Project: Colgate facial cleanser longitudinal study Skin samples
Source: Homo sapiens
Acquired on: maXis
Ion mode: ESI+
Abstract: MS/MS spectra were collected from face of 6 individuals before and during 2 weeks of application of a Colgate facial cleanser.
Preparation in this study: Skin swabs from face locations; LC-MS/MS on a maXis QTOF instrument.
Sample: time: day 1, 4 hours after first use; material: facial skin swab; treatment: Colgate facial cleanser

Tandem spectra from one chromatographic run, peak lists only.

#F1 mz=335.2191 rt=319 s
91.051 5
119.086 5
122.041 4
125.096 4
149.056 6
173.046 5
185.077 6
224.209 4
235.172 4
241.055 5
251.177 5
287.173 4
291.191 6
298.251 5
319.200 6
333.149 5
333.288 5
335.217 100

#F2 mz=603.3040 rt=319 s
151.108 25
165.089 22
167.107 34
173.131 20
177.114 45
187.104 26
225.005 100
229.212 40
230.217 32
273.238 52
291.206 21
355.240 20
379.291 21
423.329 33
424.333 31
463.159 28
601.347 34
603.298 37

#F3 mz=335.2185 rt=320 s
97.099 8
121.105 12
137.058 11
168.110 12
185.038 9
195.138 8
199.109 10
207.148 10
243.185 9
248.175 9
255.179 14
275.162 9
288.192 9
301.188 9
317.214 18
325.242 12
333.140 15
335.216 100

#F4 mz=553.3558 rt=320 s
84.088 36
97.103 93
99.042 58
125.094 32
125.133 92
165.056 34
165.124 35
185.155 100
221.118 40
231.134 33
232.135 36
237.168 34
245.134 35
311.204 44
337.279 32
339.189 36
356.243 36
537.327 33

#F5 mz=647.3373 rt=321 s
89.060 62
129.029 36
157.083 36
173.133 36
185.185 67
193.126 36
225.007 90
229.213 90
273.236 38
335.221 41
357.095 42
401.232 37
467.364 36
507.175 61
591.385 41
603.273 36
645.335 36
647.328 100

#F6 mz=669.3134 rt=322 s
121.069 11
196.093 11
203.183 12
227.124 17
251.142 12
284.230 12
291.171 12
315.244 10
351.157 15
419.284 13
487.262 11
489.334 38
571.343 100
572.345 14
589.354 17
631.363 12
666.405 12
669.311 98

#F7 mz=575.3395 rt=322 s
105.065 8
108.087 9
125.095 16
153.092 18
169.128 9
207.141 8
221.150 15
227.123 8
256.151 10
299.165 100
300.161 22
313.216 8
369.261 8
387.228 14
411.248 9
459.272 8
517.300 9
559.300 14

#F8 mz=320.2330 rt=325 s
97.101 2
273.222 3
300.290 5
301.219 100
302.224 21
303.216 7
318.301 33

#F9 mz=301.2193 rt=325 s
95.083 19
122.107 9
123.110 9
137.129 13
158.070 10
167.103 11
183.099 13
202.145 9
219.223 8
225.141 10
243.177 15
265.278 10
271.275 10
274.229 17
281.169 7
285.174 8
299.259 26
301.217 100

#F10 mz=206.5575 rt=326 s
77.037 13
98.058 7
105.032 100
160.984 14
164.141 11
167.998 13
168.993 22
189.086 9

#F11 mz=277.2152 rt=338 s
93.071 13
95.083 23
122.100 15
135.118 14
147.078 8
163.100 9
165.050 16
170.155 13
171.122 13
193.149 6
201.188 14
205.009 8
217.192 10
221.127 16
257.220 14
259.225 15
275.201 10
277.212 100

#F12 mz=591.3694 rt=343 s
148.119 3
157.088 3
179.072 3
189.091 2
199.171 5
202.997 3
219.103 3
238.186 3
242.289 3
279.196 2
345.221 2
467.328 3
559.289 4
576.392 2
589.347 3
589.378 3
589.423 2
591.369 100

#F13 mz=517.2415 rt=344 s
93.068 2
124.117 2
141.094 3
147.082 2
153.098 2
177.108 3
233.228 2
275.196 2
283.177 3
369.261 3
393.217 3
397.294 5
398.288 2
419.236 2
437.276 3
514.317 2
515.351 2
517.241 100

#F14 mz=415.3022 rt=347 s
95.047 11
106.076 8
108.089 8
137.091 7
159.076 7
159.120 8
166.124 6
175.115 7
227.131 7
237.183 9
264.243 8
321.210 8
321.260 9
325.272 8
397.354 7
399.237 9
413.374 9
415.301 100

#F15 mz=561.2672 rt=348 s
89.061 3
133.082 2
177.111 2
199.207 1
239.084 2
243.234 2
287.264 1
288.268 1
327.204 4
328.206 1
437.289 1
441.315 9
481.312 2
481.371 18
482.377 4
483.386 1
559.320 1
561.266 100

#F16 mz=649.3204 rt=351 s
89.058 1
133.084 1
243.238 1
283.115 1
287.256 1
295.224 1
297.239 3
377.197 1
529.370 10
530.382 2
531.370 1
547.397 1
548.387 1
549.388 1
569.424 7
570.424 2
571.420 1
649.319 100

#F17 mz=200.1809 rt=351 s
97.066 12
107.087 14
114.091 19
115.075 11
121.100 19
142.119 45
154.119 31
156.134 12
163.146 58
170.149 16
172.127 10
181.078 11
181.123 15
181.158 100
183.141 19
184.171 21
187.105 12

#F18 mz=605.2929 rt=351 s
89.057 13
133.083 19
187.028 10
199.206 13
243.229 18
291.222 10
335.221 14
355.205 13
371.237 10
372.223 12
419.258 10
485.355 11
525.396 100
526.403 19
527.407 11
602.382 19
603.370 18
605.298 85

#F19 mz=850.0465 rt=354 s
149.096 6
173.991 5
245.939 6
359.958 5
431.946 5
471.948 7
523.951 5
543.960 8
563.964 7
655.987 5
675.988 11
767.510 84
768.513 28
769.513 8
808.003 100
809.006 19
810.007 5
850.038 42

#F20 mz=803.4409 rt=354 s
203.154 10
219.140 15
227.125 9
241.137 10
251.170 9
273.186 10
305.152 9
309.208 13
310.124 9
342.277 9
373.271 9
376.253 12
720.544 9
723.483 100
724.486 42
725.507 11
783.449 15
803.444 18

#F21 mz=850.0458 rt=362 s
143.115 4
163.073 4
208.966 4
299.271 4
320.922 5
339.941 4
349.187 5
349.235 4
429.323 5
509.272 5
523.968 4
531.263 4
543.969 4
655.983 7
675.981 17
807.997 100
809.005 19
850.048 34

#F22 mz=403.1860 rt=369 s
105.032 10
163.075 100
164.077 13
343.168 4

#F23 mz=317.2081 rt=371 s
143.110 8
149.061 25
165.123 2
183.108 8
207.221 4
244.121 1
255.216 4
261.176 5
268.176 7
279.205 3
299.252 3
315.179 6
315.263 3
317.208 100

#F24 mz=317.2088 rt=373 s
107.080 9
123.123 6
136.120 7
149.064 22
185.045 7
216.171 6
233.227 6
251.085 5
257.211 8
261.202 6
264.243 5
271.221 8
280.302 6
283.223 8
299.194 5
314.696 3
315.320 5
317.206 100

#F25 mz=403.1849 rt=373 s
85.101 3
97.060 2
101.057 3
105.037 3
143.072 3
163.074 100
164.079 10
166.088 3
200.095 3
243.155 5
282.150 3
284.273 6
297.301 3
299.311 4
343.157 4
361.251 3
387.230 3
401.244 5

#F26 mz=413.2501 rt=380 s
90.067 1
93.069 1
123.119 1
147.114 1
151.097 3
173.150 1
184.085 1
195.106 1
201.155 1
235.240 1
271.235 1
296.264 1
326.209 1
333.301 2
334.299 2
355.237 1
394.326 1
413.250 100

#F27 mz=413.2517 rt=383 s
121.068 7
133.097 7
139.114 6
173.129 7
187.143 6
201.167 7
244.229 5
254.199 6
279.225 6
282.283 5
287.170 5
303.182 6
355.240 6
379.319 6
394.283 5
397.313 5
411.358 11
413.249 100

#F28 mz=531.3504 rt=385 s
89.061 17
119.085 16
163.106 15
178.161 15
189.127 17
223.163 18
245.184 14
247.130 18
291.131 15
299.196 15
305.208 17
348.227 16
415.262 19
417.207 15
511.332 14
529.323 24
529.349 27
531.357 100

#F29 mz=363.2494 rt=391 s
109.098 2
137.103 2
164.085 2
195.122 1
211.204 3
232.076 3
278.144 2
281.243 4
285.242 1
303.249 2
304.129 2
315.238 2
330.943 2
345.279 1
361.201 1
361.235 6
361.275 2
363.249 100

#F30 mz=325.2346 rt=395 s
99.080 8
137.128 6
177.120 7
177.159 6
185.125 5
207.103 5
217.037 4
218.203 6
265.217 4
265.247 6
270.225 4
277.216 9
281.186 5
293.203 18
307.219 4
323.135 6
323.260 6
325.233 100

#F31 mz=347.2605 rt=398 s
88.073 4
106.088 10
111.079 4
129.092 3
133.082 6
161.095 3
183.104 5
237.235 4
240.228 4
250.177 4
273.223 7
283.206 6
283.275 5
301.218 100
302.222 19
312.250 4
345.318 21
347.260 58

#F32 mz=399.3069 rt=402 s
83.081 1
121.098 1
175.151 1
194.121 1
239.238 1
255.232 1
258.830 1
271.227 1
293.209 1
296.292 2
303.293 1
309.278 29
310.283 11
323.187 1
363.258 1
397.191 1
397.265 2
399.307 100

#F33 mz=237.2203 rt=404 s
119.083 10
153.128 11
191.142 5
201.136 8
203.173 4
215.184 15
219.204 17
237.219 100

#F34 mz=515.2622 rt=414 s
89.057 6
90.061 2
133.088 6
177.112 6
197.227 2
221.147 2
239.146 16
241.252 2
329.310 3
391.340 2
435.367 100
436.370 33
437.355 3
437.383 3
513.348 9
515.263 92

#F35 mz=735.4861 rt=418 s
124.094 4
159.116 4
161.119 3
184.070 3
192.134 3
213.166 3
247.159 3
256.232 3
259.154 3
377.238 3
397.198 3
397.255 3
487.313 4
615.450 5
732.459 3
733.434 6
733.523 4
735.486 100

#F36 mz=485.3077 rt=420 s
86.104 2
263.047 9
275.111 7
283.173 1
316.232 2
319.113 10
320.113 2
375.169 22
376.172 2
427.297 2
431.236 17
432.235 4
465.372 2
467.337 2
468.355 2
482.406 3
483.318 3
485.308 100

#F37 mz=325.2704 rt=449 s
93.066 15
99.078 21
103.072 17
121.104 16
159.106 11
161.137 12
165.155 20
195.173 14
239.236 12
245.225 12
265.113 16
275.205 12
277.215 17
279.234 36
280.240 25
285.297 12
307.263 18
325.268 100

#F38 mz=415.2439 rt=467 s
97.063 13
117.090 2
119.089 2
255.229 2
257.212 4
267.267 3
283.202 2
301.215 4
381.299 2
381.331 3
382.324 2
396.349 3
399.319 2
399.351 5
413.258 3
413.281 3
413.346 2
415.245 100

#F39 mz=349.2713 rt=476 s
121.100 2
132.041 4
133.083 3
139.109 3
181.158 5
185.157 3
193.156 4
227.197 4
231.136 4
273.257 2
312.233 2
331.264 3
347.252 4
349.269 100

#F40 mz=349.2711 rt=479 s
107.083 12
166.058 17
197.013 15
209.076 22
289.155 20
333.313 4
347.136 14
347.263 12
349.268 100

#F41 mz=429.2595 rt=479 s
84.087 9
85.024 6
125.058 10
127.073 8
167.112 7
173.131 8
187.150 8
205.150 7
324.327 14
386.272 7
393.352 11
409.333 9
412.281 8
413.335 21
413.379 8
427.296 16
427.345 11
429.262 100

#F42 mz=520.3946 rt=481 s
85.027 18
123.041 17
125.095 19
149.131 13
203.128 17
237.170 23
241.192 18
264.155 19
272.177 24
289.043 16
296.218 16
441.356 100
442.353 33
477.290 14
479.265 24
505.377 17
518.348 33
520.398 71

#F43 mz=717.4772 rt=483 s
197.141 1
201.163 1
207.092 1
244.119 1
311.294 1
389.234 1
407.189 1
433.192 1
451.216 1
452.216 1
599.455 1
659.475 10
660.474 5
661.484 1
714.527 1
715.468 2
715.497 2
717.475 100

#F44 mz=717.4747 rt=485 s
95.087 1
145.089 1
223.103 1
233.167 1
241.216 1
377.192 1
393.207 1
418.222 1
433.205 2
449.354 1
451.217 2
452.209 1
659.473 6
660.459 1
699.431 1
715.464 2
715.516 2
717.475 100

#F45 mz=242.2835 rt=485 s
223.133 11
242.283 100

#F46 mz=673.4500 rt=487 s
138.046 2
143.105 3
165.083 2
253.171 2
257.249 2
271.163 2
275.111 2
312.297 2
349.181 3
363.162 2
407.187 3
555.426 3
595.510 2
615.444 6
616.443 6
671.415 2
671.476 2
673.452 100

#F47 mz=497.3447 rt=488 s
159.117 2
181.081 2
225.230 2
239.145 2
269.214 3
294.290 2
307.230 2
311.243 2
311.268 2
459.018 3
463.365 3
465.358 3
471.261 2
477.380 3
481.376 2
494.393 2
495.355 6
497.342 100

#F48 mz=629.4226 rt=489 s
113.095 9
118.084 9
133.085 9
133.103 9
213.137 9
235.145 10
257.134 10
279.228 9
300.093 8
311.225 9
329.196 9
329.219 11
332.308 8
486.392 9
551.449 10
575.453 9
627.453 21
629.429 100

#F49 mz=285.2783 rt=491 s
89.063 4
97.068 5
103.073 10
104.081 3
109.100 5
111.112 3
115.071 3
117.091 11
155.072 4
167.146 6
173.156 4
191.175 3
215.198 4
230.215 3
265.134 3
270.145 3
271.234 3
285.275 100

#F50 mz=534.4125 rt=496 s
98.070 24
109.062 30
145.111 25
175.154 39
188.115 22
189.093 28
200.973 21
232.115 29
240.229 27
270.210 28
281.293 40
282.281 100
286.205 25
455.360 22
481.379 28
531.439 26
532.381 21
534.417 90

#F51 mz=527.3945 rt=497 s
91.054 12
97.027 16
109.063 21
163.076 13
167.106 13
177.161 14
179.103 12
209.156 14
211.136 15
223.134 39
309.277 13
347.290 12
417.232 15
421.340 16
486.329 12
524.397 21
525.396 34
527.399 100

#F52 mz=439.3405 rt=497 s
109.096 6
113.058 4
121.103 5
137.130 5
141.048 5
145.102 5
182.123 7
187.144 5
189.167 6
199.132 9
214.140 5
255.229 16
299.237 5
333.197 7
337.284 6
399.260 5
437.363 5
439.345 100

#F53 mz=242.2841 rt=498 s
226.093 19
242.283 100

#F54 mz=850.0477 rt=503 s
117.090 7
165.094 8
203.108 8
228.904 9
246.923 10
254.107 7
257.108 8
268.100 7
293.130 11
299.925 7
563.965 8
655.978 10
675.989 16
693.984 7
808.003 100
809.008 16
847.566 12
850.047 48

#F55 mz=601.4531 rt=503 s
160.013 7
193.122 8
245.194 8
273.186 100
274.186 12
287.198 7
291.195 7
300.205 8
301.227 7
311.261 26
312.265 14
347.230 14
439.357 7
582.517 9
583.437 33
584.439 29
599.426 13
601.451 48

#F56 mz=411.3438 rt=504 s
83.049 11
85.062 13
97.063 14
202.174 11
209.121 12
212.200 59
213.202 39
219.200 11
230.209 17
240.228 32
255.236 12
268.257 12
287.269 23
294.112 11
301.140 38
395.366 11
409.382 14
411.345 100

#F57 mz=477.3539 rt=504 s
99.042 4
111.074 2
125.095 5
153.129 5
163.110 2
169.015 3
218.122 3
260.245 2
281.064 3
295.114 3
299.267 4
307.229 4
322.242 2
457.369 5
459.263 2
475.280 4
475.420 3
477.352 100

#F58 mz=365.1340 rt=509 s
81.070 11
168.032 9
195.063 8
197.153 9
223.086 10
251.176 7
305.206 10
345.233 5
363.215 4
363.324 7
365.135 100

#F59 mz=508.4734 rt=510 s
97.062 32
123.113 24
149.095 20
163.143 21
168.111 21
211.134 34
223.123 20
224.227 27
242.247 22
251.100 21
251.139 40
263.228 26
271.219 28
280.259 46
299.314 25
443.258 22
447.382 21
508.466 100

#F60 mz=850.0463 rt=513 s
157.122 6
164.965 6
165.129 6
167.089 6
238.072 6
267.260 6
319.937 9
471.967 5
533.387 7
543.958 12
563.959 12
675.977 7
693.988 6
808.005 100
809.017 8
809.994 5
847.555 13
850.055 39
